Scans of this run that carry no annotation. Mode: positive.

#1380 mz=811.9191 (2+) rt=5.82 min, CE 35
666.2344 [10%]; 680.2864 [43%]; 680.9993 [18%]; 722.8497 [10%]; 736.8164 [100%]; 737.6017 [31%]; 788.6434 [23%]; 793.6675 [10%]; 802.2359 [9%]; 1165.5370 [17%]

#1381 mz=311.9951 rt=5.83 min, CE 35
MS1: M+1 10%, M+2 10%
177.0527 [6%]; 203.9356 [18%]; 206.0531 [8%]; 210.1157 [3%]; 211.1445 [5%]; 246.0096 [59%]; 247.0112 [13%]; 248.0251 [26%]; 269.8493 [51%]; 283.9451 [100%]

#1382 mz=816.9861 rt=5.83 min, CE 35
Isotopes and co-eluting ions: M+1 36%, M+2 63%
242.0786 [9%]; 343.9686 [9%]; 345.9890 [20%]; 437.9696 [36%]; 439.3054 [24%]; 439.9843 [100%]; 441.0062 [22%]; 441.9890 [61%]; 533.9609 [13%]; 535.9100 [7%]

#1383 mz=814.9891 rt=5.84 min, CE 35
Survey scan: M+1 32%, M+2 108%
242.0921 [8%]; 344.0192 [15%]; 345.9579 [14%]; 437.9746 [81%]; 438.9830 [17%]; 439.9891 [100%]; 455.3929 [6%]; 531.9775 [9%]; 533.9926 [15%]; 619.1118 [6%]

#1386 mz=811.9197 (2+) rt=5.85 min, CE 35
666.5053 [9%]; 679.8385 [8%]; 680.4988 [43%]; 722.9904 [12%]; 736.9659 [100%]; 738.1002 [11%]; 788.2975 [12%]; 793.6573 [10%]; 1164.5756 [8%]; 1165.5706 [18%]

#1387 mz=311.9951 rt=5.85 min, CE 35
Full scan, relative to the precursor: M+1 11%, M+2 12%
176.9952 [5%]; 203.9852 [17%]; 206.0778 [10%]; 211.0971 [6%]; 245.9703 [60%]; 247.0238 [14%]; 248.0231 [31%]; 269.9611 [46%]; 283.2315 [12%]; 284.0483 [100%]

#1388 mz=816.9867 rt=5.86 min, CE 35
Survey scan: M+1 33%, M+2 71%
242.1200 [8%]; 343.9802 [10%]; 345.9839 [16%]; 437.9454 [27%]; 439.1224 [19%]; 440.0081 [100%]; 441.0200 [18%]; 441.9908 [45%]; 533.9559 [12%]; 535.9845 [8%]

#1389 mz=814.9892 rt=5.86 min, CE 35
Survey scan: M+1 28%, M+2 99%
242.1143 [10%]; 344.0057 [18%]; 346.0257 [17%]; 437.9145 [80%]; 439.1165 [29%]; 439.9533 [100%]; 441.0282 [6%]; 531.8698 [11%]; 534.0034 [16%]; 619.1144 [9%]

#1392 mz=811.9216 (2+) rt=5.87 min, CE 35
666.2413 [12%]; 680.2845 [69%]; 681.0597 [21%]; 722.8257 [16%]; 736.7812 [100%]; 737.5291 [56%]; 788.5250 [25%]; 802.2429 [13%]; 1066.4720 [11%]; 1165.5457 [18%]

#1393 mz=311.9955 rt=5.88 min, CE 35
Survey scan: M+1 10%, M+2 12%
177.0222 [6%]; 204.0241 [20%]; 206.0338 [10%]; 211.1400 [7%]; 246.0756 [59%]; 247.0813 [12%]; 248.0404 [33%]; 269.9053 [52%]; 283.1539 [9%]; 283.9987 [100%]

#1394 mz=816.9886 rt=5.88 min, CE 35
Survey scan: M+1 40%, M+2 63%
242.1524 [7%]; 345.9803 [18%]; 347.9812 [9%]; 437.9862 [30%]; 439.0084 [11%]; 440.0190 [100%]; 440.9903 [17%]; 442.0337 [48%]; 534.1301 [11%]; 619.0898 [6%]

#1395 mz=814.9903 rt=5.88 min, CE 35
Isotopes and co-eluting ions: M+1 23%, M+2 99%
242.0765 [11%]; 343.9203 [17%]; 346.1002 [12%]; 437.9615 [77%]; 438.9965 [17%]; 439.9489 [100%]; 440.9684 [10%]; 532.0247 [13%]; 533.9811 [14%]; 617.1258 [6%]

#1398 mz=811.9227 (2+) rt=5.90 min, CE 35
666.5881 [14%]; 680.2492 [46%]; 681.0433 [19%]; 722.8176 [12%]; 736.7939 [100%]; 737.5197 [37%]; 788.6160 [23%]; 793.7845 [10%]; 1164.6770 [9%]; 1165.5447 [17%]

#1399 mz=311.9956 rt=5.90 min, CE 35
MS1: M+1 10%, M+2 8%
203.9572 [18%]; 205.9514 [8%]; 211.1944 [7%]; 246.0694 [59%]; 247.0674 [17%]; 248.0705 [32%]; 269.0553 [5%]; 269.9163 [51%]; 283.1730 [17%]; 284.0464 [100%]

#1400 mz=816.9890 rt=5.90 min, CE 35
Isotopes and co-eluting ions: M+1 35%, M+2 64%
242.1007 [7%]; 344.0038 [10%]; 346.0146 [16%]; 437.9536 [29%]; 439.0856 [17%]; 439.9818 [100%]; 440.9710 [23%]; 441.9738 [48%]; 533.9655 [13%]; 619.0683 [5%]

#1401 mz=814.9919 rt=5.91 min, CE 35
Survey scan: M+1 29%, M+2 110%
242.1097 [9%]; 343.9702 [12%]; 346.0363 [15%]; 437.9177 [87%]; 438.9308 [18%]; 439.9301 [100%]; 441.0273 [7%]; 531.9500 [9%]; 533.9734 [14%]; 617.0507 [5%]

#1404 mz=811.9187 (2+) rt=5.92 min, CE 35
666.2157 [11%]; 679.8790 [9%]; 680.5585 [42%]; 722.9584 [14%]; 736.4560 [17%]; 737.0694 [100%]; 738.0541 [9%]; 788.5742 [22%]; 793.6824 [9%]; 1165.5728 [17%]

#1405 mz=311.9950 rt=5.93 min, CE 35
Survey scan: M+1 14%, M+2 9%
203.9478 [19%]; 206.0345 [9%]; 210.0473 [5%]; 211.1704 [6%]; 246.0641 [56%]; 247.0669 [13%]; 248.0247 [32%]; 269.8959 [51%]; 283.1343 [10%]; 284.0027 [100%]

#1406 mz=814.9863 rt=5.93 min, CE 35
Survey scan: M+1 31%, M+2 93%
242.1109 [8%]; 344.0292 [16%]; 345.9904 [14%]; 437.9846 [78%]; 438.9383 [18%]; 439.9807 [100%]; 441.0407 [8%]; 532.0604 [12%]; 534.0205 [13%]; 619.1540 [6%]

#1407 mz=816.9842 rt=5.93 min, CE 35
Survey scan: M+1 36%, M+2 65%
242.1565 [7%]; 344.0153 [8%]; 346.0566 [17%]; 437.9491 [25%]; 438.9409 [15%]; 439.9378 [100%]; 440.9728 [23%]; 441.9464 [44%]; 534.0101 [10%]; 535.8895 [7%]

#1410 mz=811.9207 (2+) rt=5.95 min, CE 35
666.1800 [17%]; 680.2264 [48%]; 681.0388 [21%]; 723.1138 [17%]; 736.7999 [100%]; 737.5224 [53%]; 788.5366 [31%]; 793.6948 [11%]; 1164.7229 [11%]; 1165.5748 [15%]

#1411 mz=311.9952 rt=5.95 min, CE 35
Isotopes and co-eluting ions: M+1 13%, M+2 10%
204.1012 [18%]; 206.0625 [10%]; 210.0207 [6%]; 211.1398 [7%]; 246.0377 [61%]; 247.0858 [14%]; 248.0724 [31%]; 269.9821 [59%]; 283.2819 [12%]; 284.0244 [100%]

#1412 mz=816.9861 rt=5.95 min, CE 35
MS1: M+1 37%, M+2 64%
242.1097 [10%]; 343.9817 [11%]; 345.9911 [15%]; 437.9504 [31%]; 439.1594 [22%]; 439.9640 [100%]; 440.9734 [20%]; 441.9737 [47%]; 457.3432 [9%]; 533.9369 [12%]

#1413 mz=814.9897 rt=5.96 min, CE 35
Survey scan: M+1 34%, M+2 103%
242.0365 [8%]; 344.0557 [7%]; 346.0443 [14%]; 437.9193 [71%]; 439.0854 [22%]; 439.9957 [100%]; 441.0082 [6%]; 531.9980 [14%]; 534.0208 [11%]; 619.1124 [6%]

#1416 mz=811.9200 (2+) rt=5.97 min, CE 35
666.2985 [12%]; 680.2684 [52%]; 680.9247 [16%]; 722.8657 [12%]; 736.7861 [100%]; 737.5126 [39%]; 788.4239 [16%]; 789.1422 [12%]; 794.0439 [9%]; 1165.5461 [21%]

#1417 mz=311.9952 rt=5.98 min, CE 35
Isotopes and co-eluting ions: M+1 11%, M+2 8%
203.9358 [19%]; 205.9710 [10%]; 211.1790 [7%]; 246.0406 [59%]; 247.0196 [21%]; 248.0373 [34%]; 269.1460 [8%]; 269.9302 [52%]; 283.2447 [25%]; 283.9979 [100%]

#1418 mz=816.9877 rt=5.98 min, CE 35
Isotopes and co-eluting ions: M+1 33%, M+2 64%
242.0814 [10%]; 343.9976 [7%]; 345.8932 [14%]; 348.0222 [7%]; 437.9686 [29%]; 439.1753 [14%]; 439.9578 [100%]; 440.9972 [23%]; 441.9689 [48%]; 533.9812 [17%]

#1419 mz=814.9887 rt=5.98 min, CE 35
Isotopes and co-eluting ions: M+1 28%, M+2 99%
242.1308 [9%]; 343.8792 [14%]; 345.9796 [14%]; 437.9706 [78%]; 438.9195 [13%]; 439.9434 [100%]; 441.0154 [6%]; 455.2935 [5%]; 532.0063 [10%]; 533.9918 [12%]

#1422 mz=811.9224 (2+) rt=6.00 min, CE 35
666.3024 [12%]; 680.4493 [61%]; 722.8292 [12%]; 736.7750 [100%]; 737.5321 [36%]; 788.5432 [24%]; 793.7416 [9%]; 1164.7664 [10%]; 1165.5979 [16%]; 1222.5103 [8%]

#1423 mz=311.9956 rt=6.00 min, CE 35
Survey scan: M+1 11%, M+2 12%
203.9919 [21%]; 205.9706 [10%]; 210.0814 [7%]; 211.1701 [8%]; 246.0751 [59%]; 247.0499 [16%]; 248.0236 [33%]; 269.8392 [54%]; 283.1635 [15%]; 284.0175 [100%]

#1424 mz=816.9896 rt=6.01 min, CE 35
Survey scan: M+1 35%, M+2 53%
344.0278 [7%]; 345.9385 [17%]; 437.9991 [26%]; 439.0248 [11%]; 440.0009 [100%]; 441.0219 [19%]; 441.9492 [47%]; 533.9686 [12%]; 536.0513 [7%]; 619.1926 [7%]

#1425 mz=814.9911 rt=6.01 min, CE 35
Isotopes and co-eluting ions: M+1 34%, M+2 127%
241.9772 [12%]; 343.9661 [18%]; 345.9930 [17%]; 437.9714 [83%]; 439.0022 [19%]; 440.0071 [100%]; 440.9696 [7%]; 457.5117 [7%]; 531.9196 [11%]; 534.0583 [18%]

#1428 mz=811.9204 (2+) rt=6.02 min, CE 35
666.3779 [10%]; 680.4890 [41%]; 723.0245 [14%]; 736.9603 [100%]; 737.9034 [6%]; 788.3860 [12%]; 789.0123 [6%]; 802.1712 [7%]; 1164.5808 [6%]; 1165.5217 [16%]

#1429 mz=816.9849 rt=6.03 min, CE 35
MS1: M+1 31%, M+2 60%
344.0572 [8%]; 346.0083 [17%]; 437.9518 [33%]; 439.1014 [14%]; 440.0365 [100%]; 441.0581 [23%]; 441.9954 [46%]; 531.9265 [7%]; 534.0174 [15%]; 536.0376 [7%]

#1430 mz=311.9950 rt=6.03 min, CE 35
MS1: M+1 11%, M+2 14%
203.9808 [19%]; 206.0554 [10%]; 210.0734 [6%]; 211.0518 [7%]; 246.0273 [63%]; 247.0163 [18%]; 248.0198 [32%]; 269.9185 [51%]; 283.1916 [23%]; 284.0362 [100%]

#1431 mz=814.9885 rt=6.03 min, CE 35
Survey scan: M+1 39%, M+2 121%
242.0709 [10%]; 344.0771 [20%]; 345.9972 [17%]; 437.9770 [78%]; 439.0745 [20%]; 440.0032 [100%]; 441.0808 [6%]; 457.3325 [7%]; 531.9864 [11%]; 534.0217 [13%]

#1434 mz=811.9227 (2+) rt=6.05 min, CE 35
666.1575 [11%]; 679.8867 [9%]; 680.5529 [57%]; 722.8739 [13%]; 736.7794 [100%]; 737.5151 [37%]; 788.5490 [22%]; 793.6846 [10%]; 802.2546 [10%]; 1165.5491 [19%]

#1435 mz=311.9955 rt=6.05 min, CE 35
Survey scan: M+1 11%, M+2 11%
204.0396 [19%]; 206.1070 [9%]; 210.1381 [5%]; 245.9875 [56%]; 247.0286 [13%]; 248.0732 [31%]; 269.2812 [6%]; 269.9552 [45%]; 283.2628 [10%]; 284.0322 [100%]

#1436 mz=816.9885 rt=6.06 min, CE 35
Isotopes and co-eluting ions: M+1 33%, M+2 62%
242.1411 [8%]; 343.9490 [11%]; 345.9798 [21%]; 347.9963 [8%]; 437.9919 [33%]; 439.0744 [15%]; 439.9745 [100%]; 440.9722 [25%]; 442.0540 [53%]; 533.9360 [14%]

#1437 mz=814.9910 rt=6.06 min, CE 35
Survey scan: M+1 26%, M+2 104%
242.1062 [9%]; 343.9995 [15%]; 345.9425 [14%]; 437.9633 [77%]; 439.1928 [21%]; 440.0143 [100%]; 457.5238 [5%]; 531.9322 [13%]; 533.9610 [14%]; 619.1269 [7%]

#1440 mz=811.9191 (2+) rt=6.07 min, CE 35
666.2659 [13%]; 680.3620 [57%]; 681.2029 [15%]; 722.8448 [16%]; 736.8086 [100%]; 737.5273 [47%]; 788.5658 [24%]; 1164.5627 [9%]; 1165.5135 [18%]; 1222.5859 [9%]

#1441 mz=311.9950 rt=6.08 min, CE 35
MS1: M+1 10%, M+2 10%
176.9977 [6%]; 203.9869 [20%]; 205.9984 [9%]; 209.9992 [6%]; 246.0409 [62%]; 247.0197 [13%]; 248.0432 [26%]; 269.9631 [47%]; 283.0943 [9%]; 284.0142 [100%]

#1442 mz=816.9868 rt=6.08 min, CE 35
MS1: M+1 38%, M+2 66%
344.0220 [6%]; 345.9818 [14%]; 348.0306 [9%]; 437.9962 [28%]; 439.0110 [14%]; 439.9860 [100%]; 441.0105 [26%]; 441.9658 [46%]; 534.0180 [14%]; 536.0834 [6%]

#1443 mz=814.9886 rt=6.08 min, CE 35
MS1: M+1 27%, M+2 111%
242.1424 [7%]; 344.0158 [15%]; 345.9948 [14%]; 437.9180 [74%]; 438.9641 [15%]; 439.9540 [100%]; 440.9641 [7%]; 455.3116 [6%]; 531.9523 [12%]; 534.0191 [12%]

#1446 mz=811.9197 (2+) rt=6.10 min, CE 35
666.3727 [10%]; 680.2881 [37%]; 681.1234 [17%]; 722.7822 [8%]; 736.9847 [100%]; 738.1005 [9%]; 788.5747 [15%]; 794.0258 [6%]; 802.1318 [7%]; 1165.5775 [13%]

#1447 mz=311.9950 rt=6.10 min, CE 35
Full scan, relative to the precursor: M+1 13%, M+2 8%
203.9774 [18%]; 206.0759 [8%]; 245.1747 [7%]; 246.0278 [54%]; 247.0543 [19%]; 248.0782 [28%]; 269.1740 [9%]; 269.9298 [46%]; 283.0293 [18%]; 284.0016 [100%]

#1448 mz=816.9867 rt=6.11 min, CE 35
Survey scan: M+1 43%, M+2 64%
241.9665 [8%]; 343.9716 [8%]; 345.9879 [17%]; 347.9385 [6%]; 437.9753 [28%]; 439.1145 [15%]; 439.9893 [100%]; 441.0208 [22%]; 442.0135 [39%]; 533.9594 [10%]

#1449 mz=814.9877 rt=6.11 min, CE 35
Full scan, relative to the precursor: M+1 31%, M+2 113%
242.0480 [8%]; 343.9921 [18%]; 346.0784 [17%]; 437.9449 [86%]; 439.1124 [23%]; 439.9258 [100%]; 440.9719 [10%]; 531.9751 [11%]; 534.0191 [19%]; 618.9731 [10%]

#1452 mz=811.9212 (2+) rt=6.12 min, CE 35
666.4355 [16%]; 680.4280 [56%]; 722.8661 [14%]; 736.7812 [100%]; 737.5037 [35%]; 788.5869 [22%]; 802.1971 [11%]; 1164.6389 [10%]; 1165.5541 [16%]; 1222.6111 [7%]

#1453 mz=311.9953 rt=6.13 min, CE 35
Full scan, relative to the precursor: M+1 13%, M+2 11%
203.9471 [20%]; 206.0859 [9%]; 210.1936 [6%]; 211.1698 [8%]; 246.0327 [58%]; 247.0508 [11%]; 248.0255 [31%]; 269.9363 [53%]; 283.2313 [9%]; 284.0598 [100%]

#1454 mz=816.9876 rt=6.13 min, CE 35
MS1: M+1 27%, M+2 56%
242.0948 [7%]; 343.9766 [9%]; 345.9153 [18%]; 347.9902 [8%]; 437.9649 [33%]; 439.1200 [17%]; 439.9869 [100%]; 441.0082 [26%]; 441.9427 [50%]; 533.9819 [17%]

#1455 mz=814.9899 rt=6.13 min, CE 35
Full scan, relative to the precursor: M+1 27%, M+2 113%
242.0157 [10%]; 343.9436 [13%]; 346.0291 [14%]; 437.9377 [75%]; 439.1059 [22%]; 440.0451 [100%]; 531.9724 [11%]; 534.0182 [14%]; 617.0894 [6%]; 619.1099 [10%]

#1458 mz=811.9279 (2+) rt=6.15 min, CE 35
666.2210 [12%]; 680.4451 [71%]; 722.8777 [16%]; 736.7946 [100%]; 737.6610 [64%]; 788.6216 [28%]; 793.7243 [14%]; 802.3150 [9%]; 1165.5251 [21%]; 1166.5647 [9%]

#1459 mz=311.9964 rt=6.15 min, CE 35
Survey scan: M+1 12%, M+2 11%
129.0807 [10%]; 177.0210 [7%]; 204.0948 [11%]; 205.9823 [10%]; 246.0360 [67%]; 247.1000 [7%]; 248.1218 [39%]; 269.8956 [39%]; 284.1196 [100%]; 293.2269 [9%]

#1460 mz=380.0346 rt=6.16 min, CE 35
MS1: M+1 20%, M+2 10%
289.3964 [5%]; 311.9426 [100%]

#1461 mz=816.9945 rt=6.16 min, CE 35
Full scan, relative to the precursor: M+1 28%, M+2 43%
325.0170 [18%]; 326.1116 [14%]; 346.0233 [22%]; 348.0211 [15%]; 440.0591 [100%]; 441.2663 [33%]; 442.0195 [59%]; 492.0546 [13%]; 619.1733 [10%]; 743.1907 [14%]

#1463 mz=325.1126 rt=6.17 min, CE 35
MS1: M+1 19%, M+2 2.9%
127.1010 [7%]; 145.0092 [10%]; 163.0047 [14%]; 223.0238 [4%]; 252.9738 [11%]; 258.8923 [14%]; 271.0117 [26%]; 288.0856 [13%]; 288.8458 [100%]; 306.9717 [7%]

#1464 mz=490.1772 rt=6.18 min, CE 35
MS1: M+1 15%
148.0884 [100%]; 471.7895 [8%]

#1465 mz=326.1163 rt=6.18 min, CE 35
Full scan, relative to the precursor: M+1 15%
254.1346 [11%]; 259.9832 [12%]; 268.2566 [15%]; 269.1880 [75%]; 270.1699 [18%]; 271.9156 [34%]; 282.0725 [26%]; 289.2538 [16%]; 290.0342 [100%]; 308.0539 [7%]

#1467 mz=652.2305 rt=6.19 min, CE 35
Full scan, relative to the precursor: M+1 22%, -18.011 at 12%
271.0475 [15%]; 288.9727 [39%]; 310.1578 [7%]; 324.9670 [100%]; 472.0479 [16%]; 486.2206 [6%]; 489.3488 [6%]; 490.0732 [26%]; 558.6796 [7%]; 633.9328 [23%]

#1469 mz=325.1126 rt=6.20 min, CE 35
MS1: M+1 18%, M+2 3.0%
127.0630 [8%]; 145.0197 [11%]; 162.9291 [16%]; 247.1016 [5%]; 252.9536 [11%]; 258.8824 [17%]; 271.0184 [32%]; 288.3346 [30%]; 289.0261 [100%]; 307.0307 [8%]

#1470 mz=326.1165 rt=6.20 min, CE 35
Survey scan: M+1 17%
128.0852 [5%]; 164.0587 [7%]; 253.9453 [8%]; 259.8245 [7%]; 269.2754 [20%]; 270.1869 [11%]; 272.0360 [28%]; 282.0672 [18%]; 289.8285 [100%]; 308.1061 [13%]

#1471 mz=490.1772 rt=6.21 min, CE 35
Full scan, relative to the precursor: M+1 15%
148.0565 [100%]; 472.0662 [6%]

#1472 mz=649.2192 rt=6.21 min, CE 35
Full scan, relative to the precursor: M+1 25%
252.1742 [13%]; 307.2565 [58%]; 324.8831 [27%]; 498.8899 [61%]; 532.7420 [11%]; 540.9016 [100%]; 542.2057 [35%]; 557.4247 [70%]; 569.2487 [13%]; 631.1075 [11%]

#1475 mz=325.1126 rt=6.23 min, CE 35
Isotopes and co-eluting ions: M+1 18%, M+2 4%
127.1193 [7%]; 145.0063 [11%]; 163.0126 [14%]; 252.9813 [11%]; 258.8500 [16%]; 268.1653 [9%]; 270.9704 [31%]; 288.2323 [19%]; 288.9071 [100%]; 307.0164 [8%]

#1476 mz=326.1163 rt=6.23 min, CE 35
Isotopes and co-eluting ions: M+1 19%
163.0300 [8%]; 164.0887 [7%]; 254.1391 [8%]; 259.8874 [8%]; 269.1249 [24%]; 270.1780 [11%]; 271.9942 [26%]; 282.1298 [14%]; 289.7860 [100%]; 308.1165 [10%]

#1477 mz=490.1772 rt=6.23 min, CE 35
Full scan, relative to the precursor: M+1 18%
148.0597 [100%]; 426.3631 [4%]; 472.0129 [8%]

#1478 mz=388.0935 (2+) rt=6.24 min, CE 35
119.1174 [3%]; 135.1122 [22%]; 288.9393 [5%]; 298.0494 [100%]

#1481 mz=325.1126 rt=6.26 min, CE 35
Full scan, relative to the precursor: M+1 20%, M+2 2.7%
127.0611 [9%]; 144.9744 [9%]; 163.0087 [17%]; 253.0081 [11%]; 259.0528 [14%]; 268.1933 [18%]; 270.9979 [34%]; 288.3276 [31%]; 289.0228 [100%]; 307.0354 [9%]

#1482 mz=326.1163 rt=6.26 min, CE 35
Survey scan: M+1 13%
245.0812 [12%]; 254.1416 [10%]; 259.7476 [14%]; 268.2123 [19%]; 269.1912 [92%]; 270.2296 [40%]; 272.1848 [31%]; 282.0286 [27%]; 290.0458 [100%]; 308.0076 [25%]

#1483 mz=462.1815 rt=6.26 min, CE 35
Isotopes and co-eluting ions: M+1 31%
148.1578 [100%]; 193.0696 [11%]; 194.0689 [3%]; 207.1393 [10%]; 208.9559 [3%]

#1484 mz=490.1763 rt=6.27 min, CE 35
148.1391 [100%]; 152.8413 [4%]; 426.3557 [24%]; 471.9704 [9%]

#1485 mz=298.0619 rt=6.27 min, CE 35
145.0316 [12%]; 162.9887 [13%]; 199.0868 [4%]; 207.9617 [79%]; 279.9692 [30%]; 282.1614 [5%]; 288.9377 [100%]

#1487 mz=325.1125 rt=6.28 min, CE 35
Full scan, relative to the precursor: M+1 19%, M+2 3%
127.1472 [10%]; 144.9382 [10%]; 162.9600 [19%]; 253.0316 [13%]; 258.7831 [19%]; 268.1815 [41%]; 270.9908 [35%]; 288.2738 [34%]; 288.9538 [100%]; 306.9152 [9%]

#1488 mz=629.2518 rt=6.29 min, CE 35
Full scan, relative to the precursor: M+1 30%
369.1497 [41%]; 467.0036 [61%]; 508.9641 [69%]; 520.8748 [20%]; 531.0173 [18%]; 551.0136 [29%]; 558.5937 [65%]; 569.1299 [39%]; 570.1710 [22%]; 610.8661 [100%]

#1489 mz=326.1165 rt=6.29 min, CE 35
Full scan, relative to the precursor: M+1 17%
128.1458 [3%]; 268.1978 [28%]; 269.1505 [100%]; 270.2421 [28%]; 282.0921 [16%]; 289.7887 [8%]

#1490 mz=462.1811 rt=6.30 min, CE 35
148.0609 [100%]; 193.0239 [9%]; 207.0631 [6%]; 308.8995 [4%]

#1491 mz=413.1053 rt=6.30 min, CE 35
176.0620 [15%]; 224.9438 [19%]; 249.0840 [16%]; 280.2510 [20%]; 322.9429 [19%]; 344.6564 [30%]; 352.9155 [34%]; 367.4181 [15%]; 376.7185 [42%]; 395.1061 [100%]

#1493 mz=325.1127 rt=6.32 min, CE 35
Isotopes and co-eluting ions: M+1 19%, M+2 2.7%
126.9913 [6%]; 145.0435 [9%]; 163.0065 [15%]; 253.0260 [10%]; 259.0767 [8%]; 268.1480 [76%]; 269.1712 [16%]; 271.0285 [27%]; 288.7839 [100%]; 307.0145 [10%]

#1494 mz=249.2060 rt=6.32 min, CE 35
101.0351 [7%]; 115.0809 [30%]; 117.0451 [12%]; 173.0303 [100%]; 174.9499 [7%]; 213.0170 [3%]; 231.0289 [20%]

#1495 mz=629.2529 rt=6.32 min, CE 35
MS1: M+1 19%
369.0794 [15%]; 437.0209 [10%]; 467.0452 [46%]; 509.0837 [42%]; 531.1810 [11%]; 551.2883 [11%]; 558.8679 [100%]; 569.0132 [27%]; 593.2015 [16%]; 610.8607 [62%]

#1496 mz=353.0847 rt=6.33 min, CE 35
188.1730 [18%]; 205.0642 [100%]; 223.0408 [32%]; 262.7631 [17%]; 308.0873 [58%]; 308.9953 [14%]; 311.2312 [15%]; 334.1014 [61%]; 335.1139 [54%]; 337.2076 [10%]

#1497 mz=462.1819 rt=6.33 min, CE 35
148.1553 [100%]; 178.1350 [7%]; 193.0427 [13%]; 207.0242 [13%]; 209.0402 [3%]; 282.1179 [6%]; 338.9207 [5%]; 368.6786 [6%]; 372.0452 [4%]; 426.1510 [4%]

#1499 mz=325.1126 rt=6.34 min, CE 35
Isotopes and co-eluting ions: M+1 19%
127.0440 [8%]; 145.0946 [8%]; 162.9661 [10%]; 253.1395 [6%]; 259.0473 [7%]; 268.1425 [100%]; 269.1317 [18%]; 271.0063 [18%]; 288.8373 [66%]; 307.0081 [11%]

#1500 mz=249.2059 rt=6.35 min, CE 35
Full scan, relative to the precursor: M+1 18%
101.0070 [7%]; 114.9944 [32%]; 117.0952 [13%]; 173.0410 [100%]; 175.0032 [7%]; 231.1382 [16%]

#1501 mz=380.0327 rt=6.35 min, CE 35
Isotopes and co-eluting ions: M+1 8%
289.3997 [4%]; 311.9255 [100%]

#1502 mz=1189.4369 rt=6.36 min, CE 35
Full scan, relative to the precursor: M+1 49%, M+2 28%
1059.7399 [100%]; 1077.9005 [38%]

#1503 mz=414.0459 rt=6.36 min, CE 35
240.9297 [14%]; 271.3308 [20%]; 324.1702 [31%]; 325.7412 [15%]; 329.6602 [14%]; 338.9705 [73%]; 346.0975 [100%]; 347.7484 [19%]; 396.4001 [46%]; 398.0981 [12%]

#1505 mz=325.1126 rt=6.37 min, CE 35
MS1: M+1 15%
127.0418 [4%]; 144.9964 [3%]; 163.0711 [4%]; 229.0621 [4%]; 259.0469 [4%]; 268.1774 [100%]; 269.1952 [19%]; 270.9588 [8%]; 289.0616 [22%]; 306.9589 [12%]

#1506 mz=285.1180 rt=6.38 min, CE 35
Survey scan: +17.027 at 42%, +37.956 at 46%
123.1206 [100%]; 187.0466 [32%]; 197.1502 [48%]; 211.1393 [36%]; 223.0409 [91%]; 225.1716 [38%]; 243.2187 [55%]; 249.2787 [22%]; 266.9927 [60%]; 269.0755 [72%]

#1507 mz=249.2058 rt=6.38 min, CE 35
101.0672 [8%]; 114.9879 [36%]; 117.0289 [13%]; 173.1528 [100%]; 174.9481 [8%]; 231.0043 [16%]

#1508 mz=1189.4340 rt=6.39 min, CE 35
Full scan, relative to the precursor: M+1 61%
968.2250 [96%]; 1099.1287 [100%]

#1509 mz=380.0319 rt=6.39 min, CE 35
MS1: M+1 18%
311.2588 [14%]; 312.0268 [100%]

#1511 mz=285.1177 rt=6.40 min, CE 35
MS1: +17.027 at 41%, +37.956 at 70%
123.0141 [100%]; 161.0838 [23%]; 169.1652 [22%]; 186.8821 [37%]; 197.1921 [28%]; 222.8781 [75%]; 225.1497 [25%]; 243.1930 [85%]; 267.0912 [59%]; 269.0266 [78%]

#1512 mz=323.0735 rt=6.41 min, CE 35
116.1530 [71%]; 117.1405 [7%]; 177.1177 [100%]; 200.8651 [7%]; 219.2260 [26%]; 220.8587 [6%]; 269.1971 [13%]; 286.9978 [13%]; 301.3486 [7%]; 305.0192 [39%]

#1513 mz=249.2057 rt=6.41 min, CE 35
101.0850 [6%]; 115.0307 [36%]; 116.9654 [13%]; 173.0400 [100%]; 175.0253 [7%]; 205.1036 [4%]; 213.0438 [4%]; 231.0253 [25%]

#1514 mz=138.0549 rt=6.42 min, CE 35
92.0167 [100%]; 94.3435 [72%]; 120.0003 [46%]

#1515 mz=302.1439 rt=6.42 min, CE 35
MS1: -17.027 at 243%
183.0157 [22%]; 185.0632 [22%]; 187.1676 [19%]; 201.1122 [19%]; 224.2396 [23%]; 256.0598 [71%]; 266.0052 [43%]; 274.0786 [22%]; 284.0931 [100%]; 284.9871 [29%]

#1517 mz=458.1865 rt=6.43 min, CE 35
275.9675 [25%]; 295.9227 [21%]; 309.0922 [39%]; 338.1346 [39%]; 362.2512 [31%]; 368.1479 [32%]; 397.9426 [25%]; 439.2055 [81%]; 440.1979 [100%]; 440.8836 [34%]

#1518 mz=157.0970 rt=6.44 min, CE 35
81.1044 [6%]; 83.1199 [5%]; 95.1220 [7%]; 97.0567 [15%]; 111.0753 [44%]; 115.1212 [9%]; 124.9919 [5%]; 127.0433 [6%]; 139.0072 [100%]; 140.0655 [31%]

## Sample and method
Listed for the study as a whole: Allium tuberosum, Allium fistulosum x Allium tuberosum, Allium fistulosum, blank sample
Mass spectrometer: LTQ-FT (Thermo Fisher Scientific)
Run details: tissue: leaf; organism: Allium fistulosum x Allium tuberosum; cultivar: Nakamidori
Data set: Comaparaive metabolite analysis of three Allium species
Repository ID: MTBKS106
